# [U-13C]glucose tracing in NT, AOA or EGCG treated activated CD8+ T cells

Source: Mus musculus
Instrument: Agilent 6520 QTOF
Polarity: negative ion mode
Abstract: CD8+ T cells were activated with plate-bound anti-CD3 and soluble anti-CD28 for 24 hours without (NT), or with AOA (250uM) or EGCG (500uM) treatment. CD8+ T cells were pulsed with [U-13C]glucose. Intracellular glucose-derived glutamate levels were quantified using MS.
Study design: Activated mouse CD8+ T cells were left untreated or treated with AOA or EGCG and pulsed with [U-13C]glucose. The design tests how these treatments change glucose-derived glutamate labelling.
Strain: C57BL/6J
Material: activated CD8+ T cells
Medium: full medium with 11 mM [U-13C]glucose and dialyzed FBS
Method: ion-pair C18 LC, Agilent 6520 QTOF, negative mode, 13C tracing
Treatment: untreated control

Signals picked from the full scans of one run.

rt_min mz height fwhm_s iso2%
1.50 473.008 1.6e3 2 96
1.50 501.012 1.4e3 3 -
1.50 503.011 1.4e3 5 -
1.50 271.011 1.4e3 1 -
1.50 509.010 1.3e3 10 -
1.50 511.013 1.2e3 4 -
1.50 383.013 2.2e3 3 -
1.50 295.000 2.0e3 2 -
1.50 251.004 2.0e3 2 -
1.50 353.007 1.9e3 4 -
1.50 439.008 1.9e3 10 -
1.50 411.006 1.9e3 7 -
1.50 495.015 1.6e3 6 -
1.50 501.019 1.5e3 4 -
1.50 463.014 1.5e3 3 -
1.50 529.021 1.3e3 4 -
1.50 535.013 1.2e3 10 -
1.51 283.004 1.7e3 6 -
1.51 180.986 1.7e3 2 -
1.51 371.008 1.7e3 2 -
1.51 461.011 1.3e3 5 -
1.51 419.011 2.2e3 5 -
1.51 377.008 1.9e3 2 -
1.51 347.003 1.7e3 3 -
1.51 275.000 1.5e3 3 -
1.51 160.842 1.5e3 5 -
1.51 162.838 1.4e3 5 -
1.51 497.014 1.4e3 6 -
1.51 515.022 1.3e3 3 -
1.51 507.014 1.2e3 4 -
1.52 238.990 2.4e3 2 -
1.52 367.007 1.6e3 4 -
1.52 499.016 1.2e3 3 -
1.52 337.013 2.3e3 3 -
1.52 363.007 2.3e3 3 -
1.52 274.996 1.9e3 3 -
1.52 397.003 1.7e3 4 -
1.52 465.015 1.6e3 6 -
1.52 138.019 3.0e3 1 -
1.52 307.003 2.3e3 3 -
1.52 317.006 2.1e3 8 -
1.52 425.009 1.7e3 6 -
1.52 241.997 1.4e3 3 -
1.52 525.014 1.2e3 9 -
1.53 262.999 2.4e3 10 -
1.53 250.999 2.3e3 2 -
1.53 303.006 2.1e3 10 -
1.53 246.997 2.0e3 3 -
1.53 194.993 2.2e3 7 -
1.53 330.999 2.1e3 3 -
1.53 345.006 2.0e3 3 -
1.53 431.009 1.8e3 4 -
1.53 234.005 1.3e3 9 -
1.53 210.996 1.3e3 4 -
1.54 294.999 2.0e3 8 -
1.54 194.997 1.9e3 5 -
1.54 292.998 1.8e3 4 -
1.54 417.010 1.8e3 4 -
1.54 311.001 1.7e3 10 -
1.54 485.010 1.7e3 8 -
1.54 252.998 1.7e3 3 -
1.54 323.008 3.2e3 11 -
1.54 255.010 1.5e3 4 -
1.54 523.007 1.4e3 5 -
1.54 247.000 2.5e3 9 -
1.54 256.996 2.1e3 9 -
1.54 565.024 1.2e3 5 -
1.55 359.001 2.7e3 10 -
1.55 351.006 2.6e3 10 -
1.55 280.999 2.1e3 6 -
1.55 381.004 2.1e3 6 -
1.55 429.009 2.0e3 7 -
1.55 213.002 1.4e3 5 -
1.55 493.017 1.3e3 4 -
1.55 327.003 2.2e3 11 -
1.55 459.009 1.6e3 10 -
1.55 271.005 1.5e3 2 -
1.55 191.008 1.4e3 6 -
1.56 393.002 2.4e3 12 -
1.56 335.004 2.0e3 8 -
1.56 451.015 2.0e3 10 -
1.56 238.997 1.8e3 8 -
1.56 223.011 1.7e3 4 -
1.56 481.011 1.6e3 12 -
1.56 149.018 1.5e3 1 -
1.56 114.994 1.4e3 7 -
1.56 251.001 2.6e3 4 -
1.56 319.003 2.6e3 4 -
1.56 457.009 1.8e3 8 -
1.56 275.000 1.8e3 1 -
1.56 397.011 1.7e3 2 -
1.56 346.872 1.7e3 2 -
1.56 260.997 1.5e3 6 -
1.56 134.865 1.3e3 1 -
1.56 242.997 1.2e3 1 -
1.56 132.868 1.2e3 1 -
1.57 339.004 2.9e3 10 -
1.57 369.009 2.2e3 5 -
1.57 403.011 2.0e3 3 -
1.57 117.019 1.7e3 2 -
